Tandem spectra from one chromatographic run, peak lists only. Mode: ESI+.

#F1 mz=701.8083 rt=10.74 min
701.8079   999
123.0414   62
255.1200   38
197.0776   35
181.0829   31
329.1576   31
699.6219   31
209.0800   29
195.0991   28
438.2876   26
699.5807   26
193.0843   23
137.0570   22
267.1202   22

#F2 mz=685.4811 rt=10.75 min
329.1566   999
438.2880   997
181.0822   821
447.2910   717
505.3305   704
563.3744   660
123.0414   658
679.4575   658
389.2515   643
621.4172   629
409.2649   599
496.3318   585
682.4499   580
137.0575   574

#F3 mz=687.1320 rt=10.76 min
687.1312   999
438.2854   32
447.2916   32
467.3065   29
389.2492   27
679.4577   26
329.1560   25
505.3336   23
380.2440   23
123.0409   22
496.3284   22
181.0829   22
621.4167   22
685.4349   21

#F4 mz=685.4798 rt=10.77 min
447.2903   999
438.2860   957
679.4589   950
505.3339   935
467.3041   902
389.2509   856
563.3751   820
496.3273   805
409.2670   780
621.4122   765
329.1579   765
380.2436   615
197.0767   529
123.0422   512

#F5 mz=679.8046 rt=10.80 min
467.3060   999
438.2838   941
409.2641   858
447.2921   736
123.0408   692
496.3260   671
380.2446   610
525.3484   602
389.2493   590
505.3305   522
438.7889   459
621.4135   455
563.3755   444
496.8287   441

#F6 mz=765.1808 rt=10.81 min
765.1784   999
123.0411   41
255.1182   28
389.2486   20
197.0772   19
329.1537   19
209.0777   17
439.2771   16
385.1819   16
117.0904   16
175.1330   16
409.2625   16
763.5110   16
177.1119   15

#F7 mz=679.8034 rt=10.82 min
438.2855   999
409.2625   898
467.3049   838
380.2426   770
123.0407   732
447.2939   722
389.2492   655
496.3258   636
197.0781   574
505.3295   544
563.3732   509
117.0909   472
438.7861   443
525.3480   427

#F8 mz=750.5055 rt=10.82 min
750.5046   999
255.1202   27
417.2618   26
197.0770   24
123.0412   24
504.3241   20
329.1563   19
181.0828   19
211.0929   17
737.4961   16
209.0779   16
385.1817   15
621.4120   15
193.0832   14

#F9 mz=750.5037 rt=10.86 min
750.5045   999
197.0780   21
123.0410   21
329.1555   21
137.0577   20
255.1194   20
181.0826   20
209.0772   18
475.3055   17
175.1323   17
446.2787   16
403.1903   16
133.0852   14
157.1214   13

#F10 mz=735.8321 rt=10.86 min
735.8298   999
181.0838   25
687.1284   24
123.0419   24
329.1584   23
687.4677   21
197.0767   20
255.1214   20
395.2456   19
137.0568   19
686.7972   18
209.0780   17
195.1003   16
193.0830   16

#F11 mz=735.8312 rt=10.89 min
735.8288   999
123.0425   30
255.1191   26
181.0832   20
175.1323   20
209.0789   19
197.0768   18
686.7987   17
438.2880   16
137.0569   16
482.3086   15
409.2639   15
395.2482   15
237.1083   13

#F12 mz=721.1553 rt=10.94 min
721.1541   999
197.0779   44
123.0417   42
329.1555   32
255.1199   26
403.1910   25
181.0813   24
137.0571   23
209.0793   22
719.4877   18
211.0939   18
195.0996   17
179.0674   17
193.0843   17

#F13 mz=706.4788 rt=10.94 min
706.4788   999
438.2852   49
123.0403   45
329.1560   39
197.0775   37
409.2658   37
255.1190   36
403.1924   27
467.3085   26
181.0817   26
447.2921   25
211.0948   24
209.0774   22
387.2006   22

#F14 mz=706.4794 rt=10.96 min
706.4790   999
329.1548   39
438.2869   36
467.3076   34
409.2644   33
123.0415   32
255.1198   27
389.2486   25
181.0831   25
195.0981   24
380.2426   23
467.8080   22
679.4573   21
197.0777   18

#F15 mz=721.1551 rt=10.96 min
721.1544   999
685.4313   48
123.0416   35
197.0779   24
329.1564   23
489.3192   22
460.2996   21
467.3086   20
195.1008   19
431.2774   19
181.0839   19
255.1229   18
117.0912   17
403.1931   17

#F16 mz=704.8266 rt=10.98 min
447.2907   999
496.3290   978
467.3058   938
409.2643   936
438.2850   923
380.2449   833
505.3336   810
389.2502   735
123.0412   723
679.4555   699
525.3522   694
467.8096   665
621.4170   657
563.3719   636

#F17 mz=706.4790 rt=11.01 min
706.4788   999
438.2854   31
409.2650   29
467.3064   28
447.2913   24
679.4615   23
496.3262   23
380.2433   21
621.4149   21
505.3344   20
389.2495   19
525.3499   17
467.8105   17
351.2255   16

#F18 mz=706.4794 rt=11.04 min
706.4792   999
467.3057   30
409.2657   29
447.2896   28
438.2870   27
679.4595   24
496.3267   23
389.2513   19
621.4149   18
525.3488   17
380.2439   17
467.8091   16
505.3304   16
563.3769   15

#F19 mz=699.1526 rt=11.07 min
438.2848   999
409.2656   963
467.3102   894
496.3284   857
447.2905   771
380.2460   667
389.2469   631
525.3485   622
505.3349   601
621.4191   535
496.8280   519
697.6415   508
137.0585   484
117.0914   472

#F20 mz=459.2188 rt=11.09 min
123.0415   999
255.1202   680
197.0772   496
183.0617   447
181.0822   389
269.1350   379
137.0573   350
237.1077   274
165.0520   273
211.0959   228
179.0683   224
193.0834   186
457.3477   184
177.0892   180

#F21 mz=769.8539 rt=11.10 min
769.8525   999
197.0771   41
123.0426   34
438.2842   29
195.0987   27
767.3683   27
295.1504   25
181.0822   23
237.1095   21
403.1930   20
137.0584   20
504.3243   20
425.2163   19
209.0782   18

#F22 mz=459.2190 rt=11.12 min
123.0416   999
255.1196   819
137.0559   714
197.0773   706
183.0633   619
181.0824   504
195.0992   492
269.1362   398
457.3438   361
193.0825   314
329.1572   272
253.1051   253
459.2144   252
267.1207   249

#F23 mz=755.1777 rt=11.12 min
755.1768   999
706.4767   45
123.0420   43
209.0783   33
137.0567   30
255.1224   27
706.1440   25
253.1048   25
329.1588   24
706.8129   23
540.3531   21
181.0837   21
197.0783   20
237.1114   19

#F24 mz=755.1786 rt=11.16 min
755.1780   999
123.0422   38
197.0781   27
137.0586   25
209.0777   22
181.0841   19
295.1516   19
267.1214   18
211.0920   17
237.1096   17
753.3799   16
207.1007   15
195.1007   15
251.1229   15

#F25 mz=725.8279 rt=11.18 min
725.8276   999
685.4370   85
686.4373   48
123.0412   43
409.2669   29
447.2932   29
181.0825   27
438.2887   26
137.0588   24
467.3083   23
255.1207   23
496.3237   23
197.0788   21
679.4558   21

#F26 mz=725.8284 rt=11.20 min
725.8278   999
685.4344   57
686.4371   32
123.0410   28
409.2659   26
467.3071   25
679.4598   25
438.2858   25
525.3524   22
505.3341   21
389.2507   20
447.2914   20
329.1569   19
563.3746   18

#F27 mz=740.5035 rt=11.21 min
740.5038   999
123.0422   35
197.0789   31
209.0785   30
329.1588   28
255.1198   27
137.0575   25
295.1512   24
181.0834   23
438.2829   21
117.0909   20
431.2776   20
409.2617   19
193.0824   19

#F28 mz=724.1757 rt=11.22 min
685.4363   999
467.3073   797
409.2654   727
438.2856   617
123.0413   537
525.3523   515
380.2455   458
389.2496   429
447.2914   404
563.3761   404
505.3348   381
621.4156   380
679.4595   376
197.0787   375

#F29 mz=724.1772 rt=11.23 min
685.4338   999
447.2906   784
409.2680   776
438.2866   746
525.3492   708
467.3073   622
621.4197   550
123.0413   539
679.4565   535
438.7893   519
505.3318   515
496.3260   511
389.2488   497
380.2445   496

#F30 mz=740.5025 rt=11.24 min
740.5026   999
123.0414   47
197.0788   32
237.1080   31
195.0978   28
255.1213   27
137.0568   25
737.4988   24
181.0837   24
679.4614   22
251.1276   21
295.1515   20
409.2673   20
403.1955   19

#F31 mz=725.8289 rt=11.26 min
725.8284   999
438.2887   27
467.3081   26
496.3290   24
409.2680   23
685.4336   22
447.2917   19
389.2518   18
505.3337   18
679.4562   17
621.4196   17
563.3759   16
525.3478   16
409.7680   16

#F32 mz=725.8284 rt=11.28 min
725.8290   999
438.2872   28
409.2665   27
467.3075   24
496.3292   22
447.2935   20
525.3501   20
685.4316   18
380.2468   18
389.2522   16
679.4614   15
438.7894   15
621.4189   14
409.7690   14

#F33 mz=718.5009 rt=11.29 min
467.3072   999
438.2856   865
409.2661   863
496.3300   844
380.2449   693
123.0424   618
447.2971   605
175.1331   598
525.3489   587
117.0910   555
389.2540   526
679.4582   514
505.3338   502
554.3722   494

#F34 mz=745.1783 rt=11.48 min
745.1781   999
447.2921   30
409.2662   26
467.3116   24
554.3711   23
438.2877   22
496.3294   21
737.5057   20
123.0426   19
389.2533   17
438.7903   17
679.4590   17
525.3497   17
255.1203   16

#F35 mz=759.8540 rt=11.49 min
759.8539   999
123.0425   69
329.1583   38
197.0788   38
255.1197   32
137.0575   32
237.1114   31
757.3925   30
181.0843   30
397.1840   28
253.1056   26
369.1856   26
399.1991   23
385.1863   23

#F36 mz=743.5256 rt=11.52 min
496.3312   999
409.2670   903
438.2873   786
467.3082   751
447.2962   737
525.3525   700
467.8136   628
525.8513   528
621.4211   514
737.5038   511
505.3362   485
438.7908   467
186.1248   462
496.8291   448

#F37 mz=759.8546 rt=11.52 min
759.8529   999
123.0415   63
181.0843   50
255.1203   48
197.0798   43
195.0998   42
137.0568   42
329.1574   39
209.0779   37
757.3796   36
385.1869   36
387.1957   34
211.0951   30
223.0957   29

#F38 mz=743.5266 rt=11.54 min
409.2675   999
467.3091   985
496.3293   963
737.5058   909
438.2877   881
380.2476   752
525.3534   745
467.8086   715
679.4601   702
447.2945   688
554.3715   687
389.2521   681
621.4188   608
123.0413   605

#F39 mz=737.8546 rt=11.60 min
467.3133   999
496.3330   916
438.2884   735
525.3498   667
380.2476   667
409.2675   631
123.0430   603
255.1222   546
447.2935   515
467.8133   450
554.3732   418
137.0583   404
186.1252   397
679.4568   396

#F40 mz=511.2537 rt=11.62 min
123.0423   999
181.0848   568
193.0833   445
137.0575   438
237.1113   420
267.1205   322
197.0787   321
223.0961   312
209.0793   308
195.1021   281
221.1151   280
251.1251   250
283.2631   241
265.1062   237

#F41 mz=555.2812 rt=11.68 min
123.0429   999
195.1001   526
181.0853   492
193.0831   367
209.0822   364
552.6367   353
255.1210   329
179.0685   320
313.1638   308
251.1289   304
237.1133   293
137.0590   285
293.1356   273
197.0807   268

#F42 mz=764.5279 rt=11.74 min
764.5278   999
438.2876   33
467.3111   27
409.2676   25
123.0423   24
255.1233   22
554.3754   22
496.3319   20
447.2944   19
403.1927   19
137.0591   18
197.0788   18
496.8365   18
387.2013   18

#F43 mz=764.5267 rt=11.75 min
764.5262   999
467.3134   32
438.2921   27
409.2671   27
123.0424   25
525.3530   25
496.3295   25
255.1220   24
329.1584   20
737.5081   20
197.0796   20
447.2935   19
679.4636   19
209.0796   16

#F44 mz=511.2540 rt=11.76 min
123.0425   999
267.1223   611
209.0796   554
181.0847   460
237.1094   453
195.1000   360
251.1248   359
193.0831   348
137.0584   339
121.0638   337
235.1345   318
197.0807   309
223.0943   303
255.1233   280

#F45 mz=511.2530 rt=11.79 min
123.0430   999
209.0793   531
181.0845   528
237.1112   461
121.0638   360
267.1204   349
256.2656   339
509.2671   339
193.0841   328
197.0807   316
283.2673   276
251.1271   256
223.0960   252
195.1019   241

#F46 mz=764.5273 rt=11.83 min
764.5270   999
496.3318   30
438.2899   28
467.3109   25
409.2694   20
525.3513   19
447.2966   16
737.5026   16
496.8360   15
117.0925   15
380.2480   14
679.4669   14
467.8132   14
554.3707   12

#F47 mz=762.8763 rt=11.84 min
438.2884   999
467.3119   872
496.3305   855
409.2695   836
525.3518   793
737.5067   670
554.3741   664
447.2947   655
380.2466   652
389.2544   641
525.8533   544
117.0911   512
505.3364   506
438.7929   491

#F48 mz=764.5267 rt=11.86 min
764.5269   999
438.2896   30
467.3105   24
409.2671   23
496.3312   21
737.5032   18
525.3529   17
389.2536   17
447.2971   14
679.4639   14
467.8134   14
197.0783   14
438.7934   13
496.8338   13

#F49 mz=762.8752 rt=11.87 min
467.3116   999
496.3306   786
438.2908   736
409.2668   677
525.3528   626
447.2940   602
554.3757   559
679.4639   531
380.2475   530
737.5073   520
621.4228   515
496.8317   491
389.2515   462
123.0424   439

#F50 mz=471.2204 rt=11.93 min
123.0418   999
209.0794   763
197.0804   492
181.0837   452
137.0582   431
267.1203   400
193.0845   400
255.1191   374
237.1115   311
251.1261   310
183.0648   273
179.0681   262
207.1019   262
469.2393   256

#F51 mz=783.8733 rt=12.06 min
783.8715   999
123.0419   41
525.3506   27
137.0582   26
438.2869   26
195.0984   26
197.0792   25
181.0852   24
409.2668   24
211.0945   23
387.1965   21
467.3041   20
679.4604   20
781.4067   20

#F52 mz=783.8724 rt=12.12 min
783.8716   999
123.0433   23
197.0778   21
409.2653   20
438.2863   20
496.3335   19
181.0832   17
209.0800   17
438.7894   16
223.0960   16
211.0927   15
525.3479   15
255.1210   14
186.1226   14

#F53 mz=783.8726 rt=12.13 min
783.8718   999
123.0419   23
197.0772   22
467.3084   19
438.2886   16
554.3698   16
329.1532   16
403.1988   16
181.0842   16
525.3510   15
195.0993   14
409.2650   14
237.1097   14
193.0841   13

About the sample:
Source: Mus musculus
Instrument: maXis
Preparation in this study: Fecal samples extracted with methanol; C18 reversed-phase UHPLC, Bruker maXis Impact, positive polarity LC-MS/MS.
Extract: methanol
Method: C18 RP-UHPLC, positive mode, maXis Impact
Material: feces
Title: SEED Mouse Fecal
